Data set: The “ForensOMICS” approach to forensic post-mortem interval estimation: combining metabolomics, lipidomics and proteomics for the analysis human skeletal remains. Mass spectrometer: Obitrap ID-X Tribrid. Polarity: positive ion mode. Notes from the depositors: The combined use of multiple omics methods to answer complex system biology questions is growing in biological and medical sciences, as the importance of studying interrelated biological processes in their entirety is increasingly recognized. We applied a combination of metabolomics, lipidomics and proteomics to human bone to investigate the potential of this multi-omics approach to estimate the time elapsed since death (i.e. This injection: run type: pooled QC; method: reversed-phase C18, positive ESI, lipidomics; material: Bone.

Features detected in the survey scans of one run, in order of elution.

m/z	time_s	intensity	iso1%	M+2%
776.6395	556	1.4e6	-	-
834.6805	556	1.4e6	-	-
862.7119	556	9.6e5	-	-
927.7977	556	8.3e5	-	-
830.6862	556	2.0e6	-	-
802.6542	556	1.3e6	60	-
567.3614	556	5.8e5	-	-
899.6932	558	7.1e5	-	-
641.7771	558	6.0e5	-	-
900.7273	558	2.2e6	62	-
858.7165	558	1.4e6	67	-
578.5862	558	1.2e6	-	-
754.6175	558	1.0e6	-	-
616.5635	558	9.5e5	-	-
835.6833	558	8.2e5	-	-
612.7606	558	8.0e5	-	-
666.1309	558	7.1e5	-	-
523.3356	558	5.3e5	-	-
749.5390	558	5.2e5	-	-
576.5710	559	2.1e6	50	-
992.8097	559	1.8e6	-	-
831.6894	559	1.3e6	-	-
924.6400	559	9.8e5	-	-
581.7026	559	8.9e5	-	-
726.6250	559	6.9e5	-	-
834.6135	559	6.0e5	-	-
863.7156	559	5.7e5	-	-
890.7435	559	5.3e5	-	-
656.6186	559	1.1e6	-	-
506.3928	559	7.1e5	-	-
969.7356	560	1.3e6	-	-
554.3931	560	5.8e5	-	-
668.5951	560	1.6e6	53	-
1114.3511	560	5.7e5	96	-
757.5946	561	6.8e5	-	-
624.9569	561	6.3e5	-	-
942.7380	561	7.3e5	-	-
510.0334	561	6.9e5	-	-
611.0533	561	5.4e5	-	-
829.6516	562	7.9e5	-	-
856.7032	562	7.9e5	-	-
825.6996	563	2.2e6	-	-
602.5867	563	1.5e6	48	-
642.5790	563	9.2e5	-	-
819.6886	563	1.6e6	-	-
627.4361	563	7.6e5	-	-
926.7426	564	2.1e6	-	-
861.6680	564	1.7e6	-	-
865.5953	564	1.6e6	48	-
797.4969	564	1.1e6	-	-
884.7351	564	1.1e6	58	-
849.6982	564	1.0e6	-	-
1000.8144	564	1.0e6	-	-
523.3355	564	8.5e5	-	-
833.6380	564	8.5e5	-	-
513.4191	564	8.2e5	-	-
946.6535	564	7.6e5	-	-
783.6101	564	6.7e5	80	-
1038.7769	564	6.7e5	-	-
598.4182	564	5.9e5	-	-
933.7127	564	5.8e5	-	-
980.8102	565	2.3e6	-	-
985.7659	565	1.2e6	90	-
745.5921	565	1.1e6	-	-
959.7508	565	6.3e5	-	-
672.5249	565	5.3e5	-	-
804.6701	565	2.2e6	52	-
993.7468	565	2.1e6	24	-
905.6926	565	1.9e6	-	-
954.7851	565	1.7e6	56	-
1008.8399	565	1.6e6	79	-
684.5615	565	1.6e6	35	-
565.5186	565	1.5e6	40	-
822.5726	565	1.5e6	-	-
982.8216	565	1.5e6	67	-
775.4836	565	1.3e6	-	-
527.4348	565	1.2e6	-	-
643.4057	565	1.2e6	-	-
909.6221	565	1.1e6	-	-
968.1649	565	1.1e6	-	-
757.0355	565	9.3e5	-	-
610.5764	565	8.9e5	-	-
783.6525	565	7.6e5	-	-
837.7339	565	7.6e5	-	-
789.6123	565	7.5e5	-	-
703.5381	565	7.1e5	-	-
1132.2923	565	7.0e5	-	-
820.0114	565	6.9e5	-	-
628.4628	565	6.7e5	-	-
834.6135	565	6.6e5	-	-
651.7896	565	6.6e5	-	-
601.4704	565	6.4e5	-	-
567.3611	565	6.2e5	-	-
439.3825	565	5.8e5	-	-
990.1789	565	5.8e5	-	-
621.8945	565	5.7e5	-	-
863.5350	565	5.6e5	-	-
564.3587	565	5.4e5	-	-
672.4892	565	5.1e5	-	-
659.5131	566	1.1e6	-	-
594.9462	566	8.0e5	-	-
612.5040	566	6.5e5	-	-
776.5720	566	6.0e5	-	-
557.4442	566	5.9e5	-	-
602.9435	566	5.9e5	-	-
779.0480	566	5.9e5	-	-
568.4777	566	5.1e5	-	-
582.0365	567	5.9e5	-	-
855.6668	567	2.0e6	44	-
568.4000	567	1.6e6	-	-
855.7450	567	8.2e5	-	-
813.6566	567	6.6e5	-	-
887.7330	567	6.3e5	-	-
981.8132	568	1.4e6	-	-
627.1017	568	7.5e5	-	-
583.7441	568	5.9e5	-	-
841.5222	568	5.7e5	-	-
847.7202	568	1.4e6	-	-
607.7632	568	1.2e6	-	-
860.2678	568	6.8e5	-	-
797.6966	568	6.5e5	-	-
596.3779	568	6.3e5	-	-
862.2684	568	6.2e5	-	-
363.3107	568	5.6e5	-	-
611.3876	570	7.4e5	-	-
442.3376	570	6.8e5	-	-
881.6823	571	2.2e6	-	-
636.4455	571	1.2e6	-	-
621.8945	571	6.1e5	-	-
493.9847	571	5.9e5	-	-
578.7467	571	5.0e5	-	-
938.8007	572	1.9e6	69	-
1006.8260	572	1.4e6	62	-
612.4258	572	1.3e6	-	-
971.7715	572	1.0e6	-	-
967.8355	572	7.9e5	-	-
506.3926	572	6.8e5	-	-
1034.8576	572	6.7e5	-	-
469.3930	572	5.1e5	-	-
422.3845	572	5.0e5	-	-
993.8502	573	1.2e6	-	-
508.3257	573	7.5e5	-	-
887.7333	573	5.1e5	-	-
784.6622	573	5.1e5	-	-
882.6856	573	1.4e6	-	-
680.8055	573	7.7e5	-	-
848.6946	573	7.2e5	-	-
965.8195	574	1.8e6	84	-
884.7012	574	1.1e6	-	-
943.7562	574	9.1e5	-	-
648.6284	574	7.7e5	-	-
859.7176	574	6.3e5	-	-
552.4830	574	5.3e5	-	-
634.6128	574	2.0e6	44	-
970.7708	574	1.5e6	-	-
799.6816	574	1.0e6	51	-
567.0266	574	1.0e6	-	-
841.7137	574	9.3e5	77	-
754.6540	574	7.0e5	-	-
967.6625	574	6.3e5	68	-
882.7668	574	6.0e5	-	-
738.6234	574	5.1e5	-	-
593.0880	575	1.2e6	-	-
493.6505	575	7.8e5	-	-
665.7966	575	7.7e5	-	-
554.3928	575	7.6e5	-	-
611.0528	575	6.5e5	-	-
749.5387	575	5.8e5	-	-
504.3668	575	5.6e5	-	-
570.4202	575	5.3e5	-	-
801.0619	575	5.1e5	-	-
705.5129	575	5.0e5	-	-
616.6020	576	7.1e5	-	-
865.6870	576	8.3e5	-	-
798.6790	576	7.9e5	-	-
900.7272	576	5.5e5	-	-
508.6601	577	9.5e5	-	-
552.6860	577	7.5e5	-	-
645.4963	577	5.5e5	-	-
514.3904	577	5.3e5	-	-
642.1114	578	5.2e5	-	-
784.6647	578	1.8e6	53	-
608.5972	578	1.5e6	41	-
992.8452	579	2.0e6	-	-
602.9434	579	6.4e5	-	-
726.6385	579	5.9e5	-	-
1001.8185	579	5.8e5	-	-
990.8317	580	2.3e6	66	-
539.0493	580	1.4e6	-	-
796.6645	580	9.3e5	74	-
995.7863	580	7.9e5	85	-
783.6889	580	7.0e5	-	-
569.0687	580	6.4e5	-	-
408.3688	580	5.3e5	-	-
1016.8115	581	5.6e5	-	-
926.7975	581	1.4e6	51	-
1018.8626	581	1.3e6	59	-
864.7266	581	1.2e6	49	-
969.7705	581	1.1e6	-	-
782.6847	581	1.1e6	-	-
998.8001	581	8.5e5	73	-
844.7011	581	8.0e5	60	-
836.6940	581	6.8e5	-	-
916.7870	581	5.4e5	-	-
685.5645	581	5.1e5	-	-
926.7435	581	4.9e5	-	-
772.2727	582	1.1e6	65	40
963.8384	582	8.8e5	-	-
818.6859	582	8.4e5	-	-
581.7022	582	6.0e5	-	-
872.7342	582	9.3e5	84	-
980.8454	582	7.4e5	-	-
931.6341	582	6.3e5	90	-
610.5762	582	5.6e5	-	-
968.8091	584	1.6e6	41	-
758.6651	584	7.4e5	-	-
866.6921	584	5.7e5	-	-
826.7101	585	1.8e6	-	-
892.7574	585	1.3e6	56	-
724.6233	585	1.1e6	61	-
891.7022	585	9.5e5	59	-
786.6959	585	6.5e5	-	-
680.8059	585	6.1e5	-	-
915.7809	585	2.0e6	-	-
890.7425	585	1.5e6	-	-
838.7112	585	1.3e6	55	-
917.7182	585	9.9e5	69	-
899.7682	585	9.1e5	-	-
834.6140	585	8.3e5	-	-
804.6706	585	6.7e5	-	-
672.5251	585	5.8e5	-	-
822.6798	586	6.1e5	-	-
666.1307	586	8.1e5	84	-
627.4359	586	7.6e5	-	-
731.9596	587	1.1e6	-	-
967.7979	587	1.1e6	-	-
666.6027	587	9.7e5	-	-
965.7816	587	8.8e5	-	-
557.4439	587	7.3e5	-	-
605.5499	587	7.1e5	-	-
992.8070	587	6.7e5	-	-
994.8246	587	5.5e5	-	-
866.7397	587	5.2e5	-	-
526.3950	587	5.0e5	-	-
645.5425	588	1.1e6	56	-
673.4948	588	5.3e5	-	-
944.7914	588	6.8e5	-	-
1002.8284	588	5.5e5	-	-
918.7739	589	1.4e6	61	-
841.6891	589	1.3e6	74	-
891.7474	589	8.4e5	-	-
538.0107	589	7.5e5	-	-
837.6565	589	6.6e5	-	-
577.3667	589	5.2e5	-	-
613.0953	589	5.1e5	-	-
990.7894	589	7.2e5	-	-
539.7183	589	5.7e5	-	-
881.1158	589	5.2e5	-	-
493.6504	590	7.6e5	-	-
572.9331	590	5.9e5	-	-
598.4190	590	5.4e5	-	-
601.4702	590	5.4e5	-	-
628.4624	590	5.1e5	-	-
812.6955	590	2.1e6	56	-
817.7141	590	1.8e6	51	-
857.6826	590	1.7e6	-	-
829.7150	590	1.2e6	49	-
964.7770	590	1.1e6	-	-
884.7354	590	1.0e6	-	-
369.3521	590	8.8e5	-	-
1082.8025	590	6.7e5	-	-
980.7924	590	5.6e5	-	-
716.5511	590	5.2e5	-	-
987.7820	591	1.9e6	78	29
966.7934	591	1.5e6	-	-
1037.8770	591	1.1e6	-	-
703.5643	591	6.3e5	-	-
841.5228	591	6.3e5	-	-
863.6721	591	6.1e5	67	-
569.0686	591	5.0e5	-	-
801.0617	591	5.0e5	-	-
656.5818	591	7.9e5	48	-
916.7572	591	7.9e5	-	-
583.7441	591	6.2e5	-	-
621.8944	591	5.0e5	-	-
665.7963	592	7.7e5	-	-
1036.8727	593	1.8e6	-	-
954.7741	593	1.6e6	-	-
848.7321	593	9.6e5	63	-
910.7497	593	9.0e5	79	-
693.6861	593	1.1e6	49	-
935.2884	593	7.2e5	66	-
934.2865	593	7.1e5	-	-
680.8051	594	6.3e5	-	-
493.9847	594	5.0e5	-	-
1013.7974	596	1.2e6	-	-
830.7182	596	7.1e5	-	-
875.7516	596	5.0e5	-	-
621.7700	596	1.7e6	-	-
984.8309	596	1.5e6	-	-
905.6995	596	8.3e5	-	-
939.7791	596	7.5e5	-	-
682.5975	596	7.3e5	-	-
613.0949	596	6.3e5	-	-
627.7707	596	5.9e5	-	-
717.5212	596	5.8e5	-	-
952.7602	596	5.4e5	-	-
1014.8007	597	1.1e6	-	-
874.7494	597	9.5e5	-	-
990.7924	597	8.4e5	-	-
839.7497	597	6.1e5	-	-
519.7112	597	6.0e5	-	-
810.7164	598	8.6e5	-	-
596.5091	598	7.5e5	-	-
925.6887	598	7.4e5	-	-
931.6348	598	7.3e5	-	-
504.3672	598	5.8e5	-	-
969.8445	598	5.4e5	-	-
995.8655	599	2.2e6	-	-
768.6702	599	1.9e6	42	-
938.7819	599	8.9e5	-	-
656.7870	599	5.0e5	-	-
696.5919	599	5.2e5	-	-
801.6960	600	8.1e5	-	-
822.7168	600	1.9e6	58	-
708.6135	600	9.5e5	52	-
611.3874	600	6.2e5	-	-
799.6418	601	5.0e5	-	-
728.6759	602	1.3e6	50	-
940.8131	602	6.3e5	91	-
881.1165	602	6.2e5	-	-
601.4701	602	6.2e5	-	-
981.7921	602	5.5e5	-	-
1020.8784	603	2.0e6	-	-
571.4602	603	1.2e6	-	-
508.6601	603	6.4e5	-	-
580.9309	603	6.1e5	-	-
996.8689	603	6.1e5	-	-
820.5989	603	5.8e5	-	-
1022.8847	603	5.6e5	-	-
645.4972	603	5.3e5	-	-
997.8033	604	1.6e6	68	-
835.7207	604	1.6e6	-	-
662.6446	604	1.0e6	-	-
971.7878	604	1.9e6	-	-
912.7307	604	1.8e6	51	-
1021.8821	605	1.6e6	-	-
734.6290	605	8.6e5	46	-
608.0978	605	6.2e5	-	-
905.6840	605	5.1e5	-	-
650.6438	605	1.1e6	42	-
519.7117	605	6.6e5	-	-
999.8090	605	5.1e5	-	-
867.7031	606	2.0e6	-	-
892.7883	606	9.6e5	-	-
846.2913	606	6.8e5	-	-
902.7422	606	6.6e5	62	-
689.5232	606	6.5e5	-	-
682.5974	606	6.2e5	-	-
745.5862	606	6.2e5	-	-
847.2920	606	6.1e5	-	-
524.3745	606	1.4e6	-	-
866.7433	606	1.2e6	56	-
919.8089	606	5.0e5	-	-
600.4678	608	2.1e6	-	-
880.6145	608	1.3e6	-	-
615.4857	608	1.2e6	-	-
624.6287	608	1.2e6	33	-
945.6505	608	1.2e6	-	-
834.6138	608	1.0e6	-	-
703.5374	608	8.2e5	-	-
641.7773	608	7.1e5	-	-
776.5722	608	7.0e5	-	-
672.5253	608	6.6e5	-	-
598.4201	608	6.1e5	-	-
469.3930	608	5.8e5	-	-
894.7709	609	1.1e6	29	-
842.0244	609	7.9e5	-	-
680.8063	609	6.5e5	-	-
817.6905	609	6.3e5	-	-
881.1156	609	6.1e5	-	-
823.0743	609	5.9e5	-	-
705.5137	609	5.2e5	-	-
668.6549	609	1.6e6	51	-
921.7929	609	1.3e6	-	-
504.7019	609	6.0e5	-	-
564.0717	610	5.5e5	-	-
951.7041	610	6.3e5	-	-
581.7024	611	7.1e5	148	-
645.4960	611	5.0e5	-	-
868.7070	612	1.2e6	-	-
569.0689	612	8.7e5	-	-
938.7838	612	7.4e5	-	-
621.6370	612	5.7e5	-	-
621.8945	612	5.5e5	-	-
642.1116	612	5.4e5	-	-
920.7893	612	2.2e6	-	-
893.7631	612	1.7e6	-	-
658.6108	612	1.7e6	42	-
919.7794	612	1.4e6	-	-
